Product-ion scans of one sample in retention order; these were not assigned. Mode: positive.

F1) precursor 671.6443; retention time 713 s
123.117 2
393.292 3
551.505 7
573.483 9
635.101 4
635.599 2
671.643 100

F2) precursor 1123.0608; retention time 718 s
537.524 30
551.504 30
849.792 43
863.769 56
1106.035 8
1123.059 100

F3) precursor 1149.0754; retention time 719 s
537.524 17
551.502 11
563.539 10
577.518 18
849.787 15
863.771 8
875.807 27
889.786 41
1132.045 7
1149.075 100

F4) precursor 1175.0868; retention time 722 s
537.524 6
551.506 3
563.538 15
577.515 17
589.557 2
603.535 7
875.805 23
889.787 11
901.820 14
915.800 31
1158.066 6
1175.091 100

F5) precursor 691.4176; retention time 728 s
301.142 32
413.268 100
691.421 33

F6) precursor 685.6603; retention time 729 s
123.117 2
149.023 1
205.088 1
279.160 1
391.281 3
468.410 1
649.116 3
649.615 2
683.469 1
683.985 1
685.659 100

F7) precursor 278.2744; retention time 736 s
149.023 100
158.012 7
205.086 16

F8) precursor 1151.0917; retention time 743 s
537.523 2
551.503 18
565.555 20
579.534 2
849.798 2
863.771 33
877.820 31
891.801 5
1134.059 6
1151.089 100

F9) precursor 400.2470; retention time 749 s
88.113 100
102.129 4
210.944 4
238.950 7
269.957 5
311.295 9
318.122 7
339.938 5
341.078 6
382.322 9
400.249 71

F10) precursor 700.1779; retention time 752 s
123.116 1
580.537 8
602.522 10
663.634 2
664.136 2
682.567 1
683.595 1
697.937 1
700.178 100

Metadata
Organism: Mus musculus
Genotype: RAGE knockout
Treatment: palmitate + oleate
Method: QTOF positive mode
Material: macrophages
Study: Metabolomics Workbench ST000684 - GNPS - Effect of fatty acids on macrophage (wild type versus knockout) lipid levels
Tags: Metabolomics Workbench, ST000684, MS analysis
Accession: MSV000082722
